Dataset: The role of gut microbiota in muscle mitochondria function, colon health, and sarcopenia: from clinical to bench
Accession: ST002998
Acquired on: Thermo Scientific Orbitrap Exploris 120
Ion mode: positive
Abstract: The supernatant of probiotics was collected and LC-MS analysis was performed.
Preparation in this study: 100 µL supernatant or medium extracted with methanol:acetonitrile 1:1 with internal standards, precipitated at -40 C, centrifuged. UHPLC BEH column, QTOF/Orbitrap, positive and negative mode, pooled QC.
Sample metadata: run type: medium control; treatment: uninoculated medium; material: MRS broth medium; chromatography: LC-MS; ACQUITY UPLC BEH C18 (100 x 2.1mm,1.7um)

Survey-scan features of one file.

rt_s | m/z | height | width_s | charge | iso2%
62 | 945.6 | 3.2e6 | 15 | - | -
62 | 892.1 | 2.7e6 | 11 | - | -
62 | 600.7 | 1.8e6 | 5 | - | -
62 | 776.5 | 1.8e6 | 15 | - | -
62 | 799.0 | 1.7e6 | 22 | - | -
62 | 588.4 | 1.4e6 | 11 | - | -
62 | 1045.1 | 1.3e6 | 5 | - | -
62 | 931.6 | 1.3e6 | 5 | - | -
62 | 639.4 | 9.8e5 | 8 | - | -
62 | 110.1 | 9.2e5 | 7 | - | -
63 | 392.7 | 7.6e6 | 8 | - | -
63 | 857.6 | 3.2e6 | 5 | - | -
63 | 945.1 | 2.6e6 | 11 | - | -
63 | 587.1 | 1.1e6 | 8 | - | -
63 | 768.5 | 8.2e5 | 8 | - | -
63 | 873.5 | 6.2e6 | 7 | 1 | -
63 | 889.4 | 2.4e6 | 5 | - | -
63 | 950.6 | 1.3e6 | 5 | - | -
63 | 833.5 | 1.3e6 | 5 | - | -
63 | 757.5 | 1.1e6 | 4 | - | -
63 | 897.5 | 1.1e6 | 9 | - | -
63 | 961.1 | 1.0e6 | 9 | - | -
63 | 968.6 | 1.0e6 | 7 | - | -
63 | 806.4 | 9.4e5 | 7 | - | -
63 | 669.1 | 7.3e5 | 19 | - | -
65 | 434.8 | 7.1e6 | 9 | - | -
65 | 636.1 | 4.9e6 | 13 | 1 | -
65 | 843.5 | 4.1e6 | 9 | - | -
65 | 693.4 | 3.9e6 | 12 | - | -
65 | 247.1 | 3.3e6 | 5 | - | -
65 | 866.1 | 3.1e6 | 7 | - | -
65 | 457.3 | 2.3e6 | 13 | - | -
65 | 895.6 | 2.1e6 | 5 | - | -
65 | 179.2 | 1.7e6 | 11 | - | -
65 | 313.2 | 1.7e6 | 4 | - | -
65 | 655.1 | 1.4e6 | 5 | - | -
65 | 805.0 | 1.4e6 | 3 | - | -
65 | 910.6 | 1.2e6 | 7 | - | -
65 | 652.1 | 9.1e5 | 6 | - | -
65 | 801.5 | 8.8e5 | 11 | - | -
65 | 583.0 | 8.3e5 | 5 | - | -
65 | 669.4 | 8.2e5 | 6 | - | -
65 | 755.0 | 8.1e5 | 10 | - | -
65 | 662.1 | 6.4e5 | 7 | - | -
65 | 183.1 | 5.8e5 | 4 | - | -
65 | 169.1 | 5.6e5 | 13 | - | -
65 | 213.1 | 1.3e6 | 4 | - | -
65 | 256.1 | 1.0e6 | 5 | - | -
65 | 613.1 | 9.7e5 | 11 | - | -
65 | 218.1 | 8.6e5 | 6 | - | -
66 | 152.1 | 3.2e6 | 4 | - | -
66 | 655.4 | 1.3e6 | 5 | - | -
66 | 640.4 | 1.1e6 | 13 | - | -
67 | 849.5 | 1.2e6 | 6 | - | -
67 | 603.1 | 1.0e6 | 8 | - | -
67 | 694.4 | 9.4e5 | 7 | - | -
67 | 258.1 | 8.6e5 | 7 | - | -
67 | 656.1 | 8.5e5 | 12 | - | -
67 | 260.1 | 8.0e5 | 7 | - | -
67 | 918.1 | 6.9e5 | 9 | - | -
67 | 644.8 | 2.9e6 | 3 | - | -
67 | 229.1 | 2.6e6 | 6 | - | -
67 | 936.1 | 2.4e6 | 5 | - | -
67 | 195.1 | 1.9e6 | 5 | - | -
67 | 642.1 | 1.0e6 | 3 | - | -
67 | 101.6 | 9.4e5 | 7 | - | -
67 | 639.8 | 8.7e5 | 7 | - | -
67 | 293.1 | 7.8e5 | 6 | - | -
68 | 636.8 | 3.6e6 | 23 | - | -
68 | 650.8 | 2.9e6 | 18 | - | -
68 | 612.7 | 2.0e6 | 12 | - | -
68 | 938.6 | 1.6e6 | 3 | 1 | -
68 | 980.1 | 1.4e6 | 7 | - | -
68 | 120.1 | 1.4e6 | 7 | - | -
68 | 626.7 | 1.0e6 | 7 | - | -
68 | 119.1 | 9.4e5 | 3 | - | -
68 | 178.1 | 7.9e5 | 13 | - | -
68 | 974.1 | 6.9e5 | 5 | - | -
68 | 254.1 | 6.6e5 | 9 | - | -
68 | 160.1 | 6.4e5 | 18 | - | -
68 | 90.1 | 6.4e5 | 17 | - | -
69 | 627.7 | 1.1e6 | 9 | - | -
69 | 907.1 | 7.9e5 | 9 | - | -
69 | 903.1 | 7.2e5 | 5 | - | -
69 | 627.4 | 1.7e6 | 21 | - | -
69 | 588.7 | 8.0e5 | 9 | - | -
70 | 916.1 | 5.4e6 | 8 | - | -
70 | 651.1 | 4.4e6 | 18 | - | -
70 | 651.4 | 3.6e6 | 10 | - | -
70 | 414.8 | 3.1e6 | 9 | - | -
70 | 659.1 | 2.9e6 | 17 | - | -
70 | 966.6 | 1.9e6 | 9 | - | -
70 | 842.5 | 1.7e6 | 13 | - | -
70 | 931.6 | 1.6e6 | 9 | 1 | -
70 | 615.1 | 1.5e6 | 11 | - | -
70 | 930.3 | 1.3e6 | 13 | 1 | -
70 | 244.1 | 1.3e6 | 13 | - | -
70 | 929.1 | 1.3e6 | 3 | - | -
70 | 425.8 | 1.1e6 | 5 | - | -
70 | 641.1 | 9.9e5 | 6 | - | -
70 | 886.6 | 9.5e5 | 5 | - | -
70 | 315.1 | 9.3e5 | 7 | - | -
70 | 611.4 | 6.6e5 | 6 | - | -
70 | 341.2 | 5.3e5 | 9 | - | -
71 | 184.1 | 6.9e6 | 5 | - | -
71 | 901.1 | 3.9e6 | 17 | - | -
71 | 650.4 | 3.4e6 | 19 | - | -
71 | 635.7 | 3.4e6 | 24 | - | -
71 | 675.8 | 3.1e6 | 11 | - | -
71 | 641.8 | 2.3e6 | 13 | - | -
71 | 674.1 | 2.3e6 | 10 | - | -
71 | 267.1 | 2.2e6 | 5 | - | -
71 | 378.2 | 1.9e6 | 9 | - | -
71 | 627.1 | 1.8e6 | 16 | - | -
71 | 479.3 | 1.8e6 | 11 | - | -
71 | 909.6 | 1.8e6 | 7 | - | -
71 | 73.3 | 1.5e6 | 22 | - | -
71 | 213.1 | 1.5e6 | 5 | - | -
71 | 917.5 | 1.5e6 | 11 | 1 | -
71 | 946.6 | 1.5e6 | 5 | - | -
71 | 895.6 | 1.5e6 | 9 | - | -
71 | 930.0 | 1.4e6 | 7 | 1 | -
71 | 738.4 | 1.4e6 | 9 | - | -
71 | 928.6 | 1.4e6 | 13 | - | -
71 | 951.1 | 1.4e6 | 3 | - | -
71 | 907.6 | 1.3e6 | 5 | - | -
71 | 358.3 | 1.3e6 | 7 | - | -
71 | 1004.7 | 1.3e6 | 4 | - | -
71 | 953.6 | 1.2e6 | 9 | - | -
71 | 478.8 | 1.2e6 | 9 | - | -
71 | 655.8 | 1.2e6 | 8 | - | -
71 | 688.8 | 1.1e6 | 15 | - | -
71 | 896.1 | 1.1e6 | 9 | - | -
71 | 647.1 | 1.1e6 | 5 | - | -
71 | 669.8 | 1.1e6 | 9 | - | -
71 | 655.4 | 9.8e5 | 5 | - | -
71 | 637.4 | 9.3e5 | 5 | - | -
71 | 940.6 | 8.9e5 | 7 | - | -
71 | 197.1 | 8.3e5 | 6 | - | -
71 | 764.5 | 6.7e5 | 11 | - | -
71 | 931.0 | 6.3e5 | 10 | - | -
71 | 800.0 | 6.0e5 | 13 | - | -
71 | 161.1 | 5.9e5 | 5 | - | -
71 | 209.1 | 5.8e5 | 6 | - | -
71 | 368.7 | 1.2e6 | 15 | - | -
71 | 181.1 | 9.6e5 | 9 | - | -
71 | 642.4 | 8.6e5 | 3 | - | -
71 | 951.6 | 8.0e5 | 8 | - | -
71 | 150.1 | 6.5e5 | 7 | - | -
72 | 696.4 | 9.2e5 | 9 | - | -
72 | 230.1 | 5.3e5 | 14 | - | -
73 | 377.2 | 4.8e6 | 11 | - | -
73 | 673.8 | 3.1e6 | 15 | - | -
73 | 821.0 | 2.5e6 | 3 | - | -
73 | 968.1 | 1.8e6 | 30 | - | -
73 | 226.1 | 1.8e6 | 6 | - | -
73 | 632.7 | 1.3e6 | 9 | - | -
73 | 951.1 | 1.1e6 | 5 | - | -
73 | 298.2 | 1.0e6 | 19 | - | -
73 | 866.6 | 9.7e5 | 11 | - | -
73 | 943.6 | 9.7e5 | 9 | - | -
73 | 468.3 | 9.6e5 | 10 | - | -
73 | 475.7 | 9.2e5 | 9 | - | -
73 | 641.4 | 7.4e5 | 12 | - | -
73 | 683.8 | 6.5e5 | 7 | - | -
73 | 255.1 | 5.6e5 | 7 | - | -
73 | 377.7 | 2.1e6 | 7 | - | -
73 | 446.8 | 8.8e5 | 8 | - | -
74 | 89.1 | 4.8e6 | 3 | - | -
74 | 436.8 | 1.0e6 | 6 | - | -
75 | 629.7 | 1.9e6 | 4 | - | -
75 | 644.8 | 1.7e6 | 4 | - | -
75 | 690.5 | 1.6e6 | 9 | - | -
75 | 126.1 | 1.4e6 | 5 | - | -
75 | 914.1 | 1.1e6 | 4 | - | -
75 | 400.2 | 9.1e5 | 13 | - | -
75 | 186.1 | 6.2e6 | 9 | 1 | -
75 | 982.1 | 4.3e6 | 21 | 1 | -
75 | 944.6 | 3.1e6 | 21 | - | -
75 | 938.6 | 2.0e6 | 9 | 1 | -
75 | 651.8 | 1.8e6 | 3 | - | -
75 | 642.1 | 1.6e6 | 7 | - | -
75 | 972.6 | 1.5e6 | 19 | - | -
75 | 688.4 | 1.5e6 | 8 | - | -
75 | 945.3 | 1.4e6 | 7 | - | -
75 | 501.3 | 1.2e6 | 9 | - | -
75 | 932.1 | 1.1e6 | 4 | - | -
75 | 603.4 | 1.1e6 | 8 | - | -
75 | 617.7 | 1.1e6 | 6 | - | -
75 | 655.8 | 9.5e5 | 4 | - | -
75 | 939.1 | 9.3e5 | 5 | - | -
75 | 1047.6 | 8.8e5 | 3 | - | -
75 | 375.1 | 8.0e5 | 9 | - | -
75 | 618.1 | 7.7e5 | 6 | - | -
75 | 670.4 | 7.4e5 | 7 | - | -
75 | 953.1 | 7.1e5 | 8 | - | -
75 | 156.1 | 7.0e5 | 4 | - | -
75 | 947.6 | 6.9e5 | 7 | - | -
75 | 983.6 | 6.5e5 | 7 | 1 | -
76 | 958.1 | 1.6e6 | 17 | - | -
76 | 941.6 | 6.4e5 | 9 | - | -
77 | 644.4 | 1.5e6 | 12 | - | -
77 | 924.6 | 9.2e5 | 7 | - | -
77 | 233.1 | 2.5e6 | 6 | - | -
77 | 950.6 | 1.4e6 | 5 | - | -
77 | 951.1 | 1.1e6 | 4 | - | -
77 | 989.1 | 1.1e6 | 3 | - | -
77 | 973.6 | 1.1e6 | 9 | - | -
77 | 632.4 | 1.0e6 | 8 | - | -
77 | 994.6 | 8.9e5 | 10 | - | -
77 | 1016.7 | 8.2e5 | 3 | 1 | -
77 | 844.0 | 8.1e5 | 7 | - | -
77 | 940.1 | 7.3e5 | 18 | - | -
77 | 801.5 | 6.4e5 | 5 | - | -
77 | 683.8 | 6.2e5 | 3 | - | -
78 | 918.1 | 5.9e5 | 7 | - | -
79 | 199.1 | 8.2e6 | 5 | - | -
79 | 872.5 | 8.1e6 | 8 | - | -
79 | 967.1 | 1.6e6 | 30 | - | -
79 | 300.1 | 9.9e5 | 3 | - | -
79 | 780.5 | 8.1e6 | 11 | 1 | 14
79 | 278.1 | 5.5e6 | 5 | - | -
79 | 936.1 | 1.4e6 | 7 | - | -
79 | 261.1 | 1.0e6 | 5 | - | -
79 | 267.1 | 9.9e5 | 5 | - | -
79 | 939.6 | 7.6e5 | 19 | - | -
79 | 995.7 | 7.3e5 | 8 | - | -
79 | 71.7 | 6.3e5 | 8 | - | -
79 | 693.4 | 5.5e5 | 6 | - | -
80 | 113.0 | 4.6e6 | 5 | - | -
81 | 86.1 | 3.5e6 | 4 | - | -
81 | 87.0 | 2.7e6 | 4 | - | -
82 | 191.2 | 3.9e6 | 4 | - | -
82 | 201.1 | 2.0e6 | 5 | - | -
82 | 155.1 | 1.6e6 | 5 | - | -
82 | 194.1 | 1.2e6 | 9 | - | -
83 | 713.1 | 4.3e6 | 5 | - | -
83 | 715.1 | 4.1e6 | 5 | - | -
83 | 711.1 | 3.6e6 | 4 | - | -
83 | 338.0 | 2.8e6 | 4 | - | -
83 | 169.1 | 2.4e6 | 3 | - | -
83 | 340.0 | 2.1e6 | 4 | - | -
83 | 717.1 | 2.0e6 | 5 | - | -
83 | 709.1 | 1.8e6 | 5 | - | -
83 | 200.1 | 1.8e6 | 13 | - | -
83 | 179.0 | 1.5e6 | 4 | - | -
83 | 336.1 | 1.4e6 | 5 | - | -
83 | 646.4 | 1.3e6 | 6 | - | -
83 | 177.0 | 1.3e6 | 5 | - | -
83 | 285.0 | 1.2e6 | 5 | - | -
83 | 283.0 | 7.0e5 | 5 | - | -
83 | 287.0 | 6.1e5 | 4 | - | -
83 | 332.1 | 1.4e6 | 3 | - | -
83 | 342.0 | 9.0e5 | 4 | - | -
84 | 151.1 | 6.5e6 | 3 | - | -
84 | 238.1 | 1.6e6 | 3 | 1 | -
84 | 1023.7 | 6.9e5 | 4 | - | -
85 | 824.5 | 7.1e6 | 13 | 1 | -
85 | 960.1 | 5.1e6 | 5 | 1 | 13
85 | 1000.6 | 4.9e6 | 7 | 1 | -
85 | 916.6 | 4.2e6 | 7 | 1 | -
85 | 945.1 | 2.3e6 | 8 | - | -
85 | 961.6 | 1.8e6 | 5 | - | -
85 | 960.6 | 1.3e6 | 8 | - | -
85 | 953.6 | 1.3e6 | 8 | - | -
85 | 980.1 | 1.3e6 | 11 | - | -
85 | 990.1 | 1.2e6 | 18 | - | -
85 | 1011.1 | 1.0e6 | 11 | - | -
85 | 1006.6 | 8.4e5 | 4 | - | -
85 | 1026.7 | 8.2e5 | 6 | - | -
85 | 256.1 | 7.0e5 | 10 | - | -
85 | 1028.6 | 6.6e5 | 5 | - | -
85 | 1034.2 | 6.5e5 | 3 | - | -
85 | 241.1 | 6.2e5 | 4 | - | -
85 | 106.6 | 6.2e5 | 10 | - | -
85 | 1005.1 | 5.9e5 | 11 | 1 | -
87 | 421.8 | 6.2e6 | 9 | - | -
87 | 250.1 | 5.8e6 | 5 | - | -
87 | 159.0 | 4.9e6 | 6 | - | -
87 | 324.1 | 3.6e6 | 6 | - | -
87 | 909.6 | 2.2e6 | 16 | - | -
87 | 138.0 | 1.8e6 | 10 | - | -
87 | 175.0 | 1.0e6 | 6 | - | -
87 | 221.1 | 8.8e5 | 11 | - | -
87 | 295.1 | 8.7e5 | 4 | - | -
87 | 640.4 | 8.3e5 | 4 | - | -
87 | 122.1 | 3.3e6 | 5 | - | -
87 | 105.1 | 3.1e6 | 4 | - | -
87 | 204.1 | 1.0e6 | 5 | - | -
88 | 661.1 | 1.8e6 | 13 | - | -
88 | 845.5 | 5.8e5 | 7 | - | -
88 | 993.5 | 5.7e5 | 9 | - | -
89 | 267.8 | 2.4e6 | 5 | - | -
89 | 412.7 | 1.3e6 | 7 | - | -
89 | 207.1 | 1.3e6 | 5 | - | -
89 | 183.1 | 1.1e6 | 5 | - | -
89 | 632.7 | 8.3e5 | 7 | - | -
89 | 73.2 | 6.5e5 | 11 | - | -
89 | 630.1 | 6.0e5 | 5 | - | -
89 | 635.7 | 2.2e6 | 9 | - | -
89 | 974.3 | 1.1e6 | 7 | - | -
89 | 895.6 | 9.3e5 | 7 | 1 | -
89 | 325.1 | 6.1e5 | 5 | - | -
90 | 950.6 | 7.0e5 | 10 | - | -
90 | 231.1 | 6.7e5 | 3 | - | -
91 | 194.1 | 8.1e5 | 5 | - | -
91 | 489.8 | 8.6e6 | 11 | - | -
91 | 659.1 | 2.1e6 | 9 | - | -
91 | 627.1 | 1.8e6 | 10 | - | -
91 | 616.4 | 8.2e5 | 3 | - | -
91 | 603.1 | 7.7e5 | 9 | - | -
91 | 799.5 | 6.8e5 | 8 | - | -
91 | 603.4 | 6.4e5 | 13 | - | -
91 | 187.1 | 5.8e5 | 4 | - | -
92 | 981.6 | 8.3e6 | 34 | - | -
92 | 443.8 | 8.1e6 | 11 | - | -
92 | 959.1 | 5.7e6 | 3 | 1 | -
92 | 272.1 | 4.0e6 | 6 | - | -
92 | 651.1 | 3.8e6 | 9 | - | -
92 | 651.4 | 2.7e6 | 12 | - | -
92 | 967.6 | 2.5e6 | 7 | - | -
92 | 966.6 | 2.1e6 | 7 | - | -
92 | 842.5 | 2.1e6 | 17 | - | -
92 | 989.6 | 1.8e6 | 3 | - | -
92 | 931.6 | 1.5e6 | 31 | - | -
92 | 946.1 | 1.4e6 | 3 | - | -
92 | 1048.2 | 1.3e6 | 16 | - | -
92 | 979.6 | 1.3e6 | 14 | - | -
92 | 533.8 | 1.2e6 | 4 | - | -
92 | 922.6 | 1.1e6 | 4 | - | -
92 | 627.7 | 1.0e6 | 10 | - | -
92 | 1012.2 | 9.8e5 | 6 | 1 | -
92 | 669.8 | 9.5e5 | 7 | - | -
92 | 73.3 | 9.2e5 | 10 | - | -
92 | 975.0 | 9.2e5 | 8 | 1 | -
92 | 985.6 | 8.2e5 | 5 | - | -
92 | 1034.2 | 8.1e5 | 4 | - | -
92 | 683.8 | 7.8e5 | 6 | - | -
92 | 1033.2 | 7.7e5 | 4 | - | -
92 | 681.4 | 7.5e5 | 5 | - | -
92 | 957.6 | 7.3e5 | 3 | - | -
92 | 684.4 | 7.0e5 | 19 | - | -
92 | 545.3 | 6.9e5 | 5 | - | -
92 | 973.1 | 6.6e5 | 15 | - | -
92 | 666.8 | 6.5e5 | 4 | - | -
92 | 541.8 | 6.5e5 | 5 | - | -
92 | 633.1 | 6.4e5 | 6 | - | -
92 | 612.1 | 6.1e5 | 21 | - | -
92 | 740.5 | 6.1e5 | 3 | - | -
92 | 950.3 | 5.6e5 | 7 | - | -
93 | 1024.7 | 7.0e6 | 13 | - | -
93 | 865.0 | 2.4e6 | 17 | - | -
93 | 967.1 | 2.1e6 | 6 | 1 | -
93 | 843.0 | 1.9e6 | 9 | 1 | -
93 | 932.1 | 1.6e6 | 7 | - | -
93 | 974.7 | 1.4e6 | 11 | - | -
93 | 990.1 | 1.4e6 | 3 | - | -
93 | 301.1 | 1.3e6 | 6 | - | -
93 | 1044.6 | 1.2e6 | 3 | - | -
93 | 910.6 | 1.1e6 | 6 | - | -
93 | 1026.7 | 1.1e6 | 7 | - | -
93 | 1016.7 | 1.1e6 | 3 | - | -
93 | 1010.6 | 1.1e6 | 8 | 1 | -
93 | 994.1 | 9.2e5 | 2 | - | -
93 | 661.8 | 9.2e5 | 8 | - | -
93 | 896.1 | 8.9e5 | 5 | - | -
93 | 965.3 | 8.7e5 | 5 | - | -
93 | 647.1 | 8.1e5 | 18 | - | -
93 | 1006.1 | 7.3e5 | 7 | - | -
93 | 901.1 | 6.7e5 | 5 | - | -
93 | 1008.7 | 6.7e5 | 20 | - | -
93 | 655.4 | 6.1e5 | 9 | - | -
93 | 945.3 | 5.4e5 | 5 | - | -
93 | 154.1 | 6.1e6 | 5 | 1 | -
93 | 111.1 | 1.8e6 | 27 | - | -
93 | 143.1 | 5.6e5 | 3 | - | -
94 | 673.8 | 2.5e6 | 13 | - | -
94 | 674.1 | 2.4e6 | 11 | - | -
94 | 650.4 | 2.4e6 | 11 | - | -
94 | 215.1 | 1.6e6 | 9 | - | -
94 | 243.1 | 1.2e6 | 5 | - | -
94 | 646.4 | 8.3e5 | 8 | - | -
94 | 946.1 | 6.9e5 | 7 | - | -
94 | 601.1 | 6.9e5 | 7 | - | -
95 | 651.8 | 1.7e6 | 11 | - | -
95 | 627.4 | 1.3e6 | 11 | - | -
95 | 675.8 | 3.0e6 | 13 | - | -
96 | 665.4 | 3.2e6 | 19 | 1 | -
96 | 665.1 | 3.1e6 | 15 | - | -
96 | 690.5 | 3.0e6 | 15 | - | -
96 | 988.6 | 1.9e6 | 12 | - | -
96 | 641.8 | 1.8e6 | 11 | - | -
96 | 959.2 | 1.8e6 | 5 | - | -
96 | 974.3 | 1.5e6 | 7 | - | -
96 | 718.1 | 1.5e6 | 3 | - | -
96 | 954.1 | 1.5e6 | 3 | - | -
96 | 974.0 | 1.2e6 | 9 | - | -
96 | 1001.6 | 1.1e6 | 5 | - | -
96 | 937.1 | 1.1e6 | 3 | - | -
96 | 717.8 | 1.0e6 | 8 | - | -
